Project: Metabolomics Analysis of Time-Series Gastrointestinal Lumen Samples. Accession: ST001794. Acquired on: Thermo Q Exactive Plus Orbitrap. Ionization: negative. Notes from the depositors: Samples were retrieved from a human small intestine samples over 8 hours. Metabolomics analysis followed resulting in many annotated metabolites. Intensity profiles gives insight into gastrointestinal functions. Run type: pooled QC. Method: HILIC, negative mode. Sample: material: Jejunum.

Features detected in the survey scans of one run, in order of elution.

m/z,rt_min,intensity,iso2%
89.023,11.63,1.7e5,-
133.013,11.63,1.3e5,-
126.879,11.63,3.2e5,-
136.908,11.63,1.3e5,-
96.968,11.63,1.2e5,-
146.937,11.64,6.8e5,-
154.973,11.65,3.0e5,-
152.977,11.65,2.3e5,-
128.876,11.65,1.9e5,-
146.937,11.67,6.9e5,-
170.869,11.67,3.7e5,-
96.968,11.67,1.2e5,-
102.947,11.68,2.6e5,-
146.937,11.69,6.9e5,-
152.977,11.70,2.7e5,-
112.984,11.70,4.9e5,-
154.973,11.71,3.5e5,-
89.023,11.71,2.0e5,-
172.866,11.72,2.4e5,-
96.968,11.73,1.1e5,-
256.954,11.74,6.4e5,-
206.972,11.75,5.4e5,2
128.973,11.76,1.2e5,-
133.013,11.76,1.2e5,-
89.023,11.78,2.1e5,-
230.955,11.78,6.4e5,-
112.984,11.78,4.7e5,-
228.959,11.78,1.7e5,-
102.947,11.79,2.5e5,-
204.955,11.79,1.8e5,-
154.973,11.80,3.3e5,-
126.879,11.81,2.9e5,-
112.984,11.82,5.0e5,-
133.013,11.82,1.2e5,-
96.968,11.82,1.2e5,-
132.866,11.83,5.5e5,-
102.947,11.83,2.6e5,-
128.876,11.83,1.8e5,-
134.864,11.83,4.5e5,-
96.968,11.83,1.1e5,-
133.013,11.83,1.1e5,-
146.937,11.84,6.7e5,-
126.879,11.84,3.0e5,-
112.984,11.85,4.8e5,-
102.947,11.85,2.5e5,-
146.937,11.87,6.6e5,-
112.984,11.88,5.1e5,-
128.876,11.89,1.9e5,-
132.866,11.90,5.5e5,-
136.908,11.91,1.2e5,-
152.977,11.95,1.6e5,-
178.956,11.95,9.3e4,-
136.908,11.96,1.2e5,-
136.908,11.98,1.2e5,-
112.984,12.02,6.0e5,-
96.968,12.02,1.2e5,-
133.013,12.02,9.5e4,-
89.023,12.03,2.2e5,-
146.937,12.03,5.8e5,-
136.908,12.04,1.2e5,-
133.013,12.05,8.7e4,-
112.984,12.06,6.3e5,-
146.937,12.06,6.2e5,-
102.947,12.06,2.4e5,-
136.862,12.06,1.7e5,-
132.866,12.07,5.5e5,-
133.013,12.07,1.0e5,-
96.968,12.08,1.1e5,-
112.984,12.09,6.2e5,-
136.908,12.10,1.1e5,-
146.937,12.10,5.9e5,-
112.984,12.11,6.0e5,-
126.879,12.12,2.3e5,-
102.947,12.13,2.0e5,-
146.937,12.14,5.6e5,-
133.013,12.15,9.4e4,-
102.955,12.16,1.4e5,-
128.876,12.16,1.5e5,-
112.984,12.16,6.6e5,-
102.947,12.18,2.0e5,-
89.023,12.18,1.9e5,-
146.937,12.18,5.3e5,-
126.879,12.18,2.3e5,-
102.955,12.18,1.5e5,-
112.984,12.19,6.8e5,-
96.968,12.19,1.1e5,-
136.908,12.20,1.1e5,-
132.866,12.20,4.7e5,-
133.013,12.20,9.8e4,-
102.947,12.21,1.9e5,-
89.023,12.22,2.0e5,-
96.968,12.22,1.2e5,-
146.937,12.23,5.5e5,-
146.937,12.24,5.4e5,-
102.955,12.26,1.7e5,-
128.876,12.26,1.4e5,-
102.947,12.26,1.9e5,-
258.915,12.26,1.1e5,-
136.908,12.27,1.1e5,-
102.955,12.30,1.8e5,-
146.937,12.31,5.0e5,-
133.013,12.31,9.3e4,-
102.955,12.32,1.9e5,-
102.955,12.34,1.9e5,-
133.013,12.36,8.5e4,-
146.937,12.36,5.0e5,-
132.866,12.36,4.2e5,-
128.876,12.36,1.2e5,-
96.968,12.36,1.2e5,-
61.987,12.37,8.9e4,-
126.879,12.37,1.9e5,-
102.955,12.39,2.0e5,-
126.879,12.40,2.0e5,-
128.877,12.40,1.2e5,-
146.937,12.40,4.8e5,-
102.955,12.41,2.1e5,-
128.876,12.42,1.1e5,-
102.955,12.42,2.1e5,-
133.013,12.43,8.5e4,-
146.937,12.44,4.6e5,-
126.879,12.44,1.8e5,-
102.947,12.44,1.7e5,-
136.908,12.44,1.1e5,-
128.876,12.44,1.1e5,-
61.987,12.44,9.8e4,-
146.937,12.47,4.6e5,-
126.879,12.47,1.8e5,-
128.876,12.47,1.2e5,-
136.908,12.47,1.1e5,-
102.955,12.47,2.3e5,-
180.898,12.47,2.3e5,-
102.955,12.49,2.2e5,-
126.879,12.49,1.8e5,-
65.013,12.50,8.7e4,-
89.023,12.50,2.1e5,-
128.876,12.51,1.2e5,-
61.987,12.51,1.0e5,-
102.955,12.51,2.4e5,-
126.879,12.51,1.9e5,-
92.926,12.51,1.4e5,-
133.013,12.52,8.6e4,-
102.947,12.52,1.4e5,-
104.952,12.53,8.5e4,-
61.987,12.54,1.1e5,-
126.879,12.54,1.6e5,-
96.968,12.54,1.2e5,-
94.924,12.54,9.2e4,-
128.877,12.55,1.1e5,-
94.924,12.56,1.0e5,-
102.947,12.56,1.5e5,-
96.968,12.56,1.1e5,-
61.987,12.56,9.8e4,-
65.013,12.58,8.6e4,-
126.879,12.58,1.6e5,-
96.968,12.58,1.1e5,-
102.955,12.59,2.6e5,-
92.926,12.60,1.6e5,-
102.947,12.60,1.5e5,-
94.924,12.60,1.1e5,-
61.987,12.61,1.1e5,-
128.877,12.61,1.0e5,-
102.947,12.61,1.4e5,-
146.937,12.63,3.8e5,-
89.023,12.63,2.2e5,-
102.947,12.63,1.4e5,-
102.955,12.64,2.9e5,-
126.879,12.64,1.5e5,-
94.924,12.64,1.2e5,-
146.937,12.65,3.9e5,-
96.968,12.65,1.1e5,-
102.947,12.65,1.3e5,-
94.924,12.66,1.2e5,-
220.852,12.66,1.2e5,-
164.926,12.67,1.2e5,-
61.987,12.67,1.2e5,-
92.926,12.67,1.8e5,-
128.877,12.68,9.7e4,-
126.879,12.68,1.5e5,-
102.947,12.68,1.3e5,-
102.955,12.68,2.9e5,-
136.908,12.69,9.8e4,-
65.013,12.69,8.7e4,-
92.926,12.70,1.9e5,-
126.879,12.71,1.5e5,-
61.987,12.71,1.1e5,-
158.845,12.71,9.7e4,-
96.968,12.72,1.0e5,-
102.955,12.72,3.0e5,-
126.879,12.72,1.4e5,-
104.952,12.72,1.1e5,-
92.926,12.73,1.9e5,-
96.968,12.75,1.0e5,-
136.908,12.75,9.5e4,-
61.987,12.75,1.2e5,-
128.877,12.75,9.4e4,-
61.987,12.76,1.3e5,-
102.955,12.77,3.2e5,-
92.926,12.77,2.0e5,-
94.924,12.78,1.4e5,-
146.937,12.79,3.4e5,-
240.910,12.79,1.0e5,-
92.926,12.79,2.1e5,-
164.926,12.80,1.2e5,-
133.013,12.80,8.7e4,-
92.926,12.81,2.2e5,-
126.879,12.81,1.4e5,-
102.947,12.82,1.1e5,-
136.908,12.82,8.9e4,-
65.013,12.82,8.5e4,-
92.926,12.83,2.3e5,-
126.879,12.83,1.2e5,-
102.955,12.86,3.5e5,-
92.926,12.88,2.4e5,-
136.908,12.88,8.6e4,-
102.947,12.89,1.1e5,-
102.955,12.90,3.5e5,-
92.926,12.90,2.5e5,-
102.947,12.90,1.0e5,-
126.879,12.91,1.3e5,-
102.955,12.91,3.5e5,-
92.926,12.91,2.5e5,-
89.023,12.92,2.1e5,-
65.013,12.92,9.0e4,-
94.924,12.94,1.8e5,-
146.937,12.94,2.7e5,-
92.926,12.94,2.5e5,-
102.955,12.95,3.4e5,-
104.952,12.95,1.3e5,-
92.926,12.95,2.6e5,-
96.968,12.95,1.0e5,-
102.947,12.95,9.6e4,-
126.879,12.98,1.1e5,-
96.968,12.98,1.0e5,-
92.926,12.98,2.7e5,-
102.947,12.98,9.5e4,-
146.937,12.98,2.7e5,-
102.955,12.99,3.6e5,-
65.013,12.99,8.5e4,-
126.879,13.00,1.1e5,-
92.926,13.00,2.8e5,-
104.952,13.00,1.3e5,-
61.987,13.01,1.5e5,-
126.879,13.01,1.0e5,-
102.947,13.01,8.9e4,-
126.880,13.02,9.0e4,-
96.968,13.02,1.1e5,-
102.955,13.04,3.9e5,-
146.937,13.04,2.5e5,-
61.987,13.04,1.5e5,-
92.926,13.06,3.2e5,-
126.879,13.06,1.0e5,-
102.947,13.06,8.6e4,-
104.952,13.07,1.3e5,-
102.955,13.08,3.8e5,-
92.926,13.08,3.2e5,-
65.013,13.09,9.9e4,-
146.937,13.09,2.3e5,-
102.955,13.11,3.9e5,-
61.987,13.11,1.5e5,-
126.880,13.12,9.3e4,-
92.926,13.13,3.1e5,-
116.927,13.13,1.7e5,-
65.013,13.13,1.0e5,-
96.968,13.13,9.2e4,-
102.955,13.13,4.0e5,-
92.926,13.13,3.3e5,-
61.987,13.14,1.6e5,-
146.937,13.14,2.2e5,-
102.955,13.15,4.0e5,-
116.927,13.15,1.9e5,-
65.013,13.16,1.2e5,-
116.927,13.18,1.9e5,-
102.955,13.19,4.0e5,-
104.952,13.19,1.4e5,-
92.926,13.19,3.7e5,-
146.937,13.19,1.9e5,-
248.960,13.20,1.2e5,-
65.013,13.20,1.1e5,-
116.927,13.22,2.1e5,-
116.927,13.24,2.3e5,-
61.987,13.24,1.7e5,-
104.952,13.24,1.3e5,-
102.955,13.24,4.2e5,-
65.013,13.25,1.1e5,-
92.926,13.26,3.8e5,-
104.952,13.26,1.4e5,-
146.937,13.27,1.7e5,-
65.013,13.28,1.2e5,-
102.955,13.28,4.2e5,-
116.927,13.29,2.5e5,-
96.968,13.29,9.3e4,-
146.937,13.29,1.6e5,-
92.926,13.30,4.2e5,-
65.013,13.31,1.1e5,-
116.927,13.32,2.8e5,-
104.953,13.32,1.3e5,-
119.946,13.32,9.7e4,-
65.013,13.33,1.2e5,-
104.953,13.34,1.2e5,-
92.926,13.35,4.6e5,-
146.937,13.35,1.5e5,-
133.013,13.36,8.6e4,-
65.013,13.37,1.3e5,-
92.926,13.37,4.4e5,-
116.927,13.37,3.0e5,-
132.866,13.38,2.8e5,-
116.927,13.39,3.1e5,-
102.955,13.41,4.1e5,-
116.927,13.41,3.3e5,-
102.955,13.42,4.2e5,-
132.866,13.42,2.7e5,-
133.013,13.42,8.7e4,-
104.952,13.42,1.4e5,-
65.013,13.42,1.2e5,-
116.927,13.43,3.5e5,-
133.013,13.44,9.0e4,-
116.927,13.45,3.6e5,-
61.987,13.45,1.7e5,-
65.013,13.45,1.8e5,-
92.926,13.47,5.0e5,-
116.927,13.48,3.8e5,-
104.952,13.48,1.5e5,-
65.013,13.51,1.4e5,-
115.919,13.52,9.5e4,-
116.927,13.52,4.4e5,-
104.952,13.52,1.4e5,-
65.013,13.54,1.2e5,-
92.926,13.54,4.9e5,-
104.952,13.55,1.4e5,-
133.013,13.56,9.0e4,-
116.927,13.56,4.6e5,-
92.926,13.57,5.1e5,-
119.946,13.57,1.1e5,-
102.955,13.58,4.2e5,-
133.013,13.61,9.3e4,-
92.926,13.61,5.3e5,-
116.927,13.61,5.1e5,-
65.013,13.61,1.6e5,-
92.926,13.64,5.4e5,-
65.013,13.64,1.6e5,-
162.838,13.64,5.6e5,-
133.013,13.64,9.4e4,-
65.013,13.64,1.4e5,-
116.927,13.66,5.4e5,-
162.838,13.67,5.1e5,-
104.952,13.67,1.4e5,-
133.013,13.67,8.9e4,-
102.955,13.67,3.9e5,-
116.927,13.68,5.9e5,-
92.926,13.68,5.7e5,-
65.013,13.69,1.4e5,-
162.838,13.70,4.6e5,-
115.919,13.70,1.6e5,-
133.013,13.70,9.3e4,-
65.013,13.72,1.9e5,-
104.952,13.72,1.4e5,-
116.927,13.72,6.0e5,-
92.926,13.73,5.7e5,-
115.919,13.74,1.8e5,-
92.926,13.75,5.6e5,-
116.927,13.75,6.1e5,-
65.013,13.75,1.3e5,-
119.946,13.75,1.3e5,-
102.955,13.76,3.9e5,-
132.866,13.76,2.0e5,-
65.013,13.77,1.9e5,-
104.952,13.78,1.3e5,-
160.841,13.78,4.2e5,-
92.926,13.79,5.7e5,-
162.838,13.79,4.0e5,-
92.926,13.80,5.6e5,-
116.927,13.81,6.8e5,-
100.932,13.81,2.8e5,-
133.013,13.81,9.7e4,-
92.926,13.82,5.8e5,-
162.838,13.82,3.4e5,-
116.927,13.83,6.8e5,-
100.932,13.84,3.0e5,-
133.013,13.84,9.3e4,-
65.013,13.85,1.7e5,-
133.013,13.85,9.1e4,-
102.955,13.86,3.7e5,-
132.866,13.86,2.0e5,-
133.013,13.86,9.2e4,-
100.932,13.87,3.2e5,-
162.838,13.88,2.8e5,-
102.955,13.88,3.7e5,-
133.013,13.89,9.6e4,-
65.013,13.90,1.8e5,-
132.866,13.90,1.9e5,-
255.821,13.90,1.8e5,-
117.927,13.91,8.9e4,-
92.926,13.91,6.1e5,-
162.838,13.91,2.6e5,-
257.818,13.91,1.8e5,-
133.013,13.93,9.8e4,-
92.926,13.94,6.2e5,-
162.838,13.95,2.3e5,-
132.866,13.95,1.8e5,-
133.013,13.97,9.4e4,-
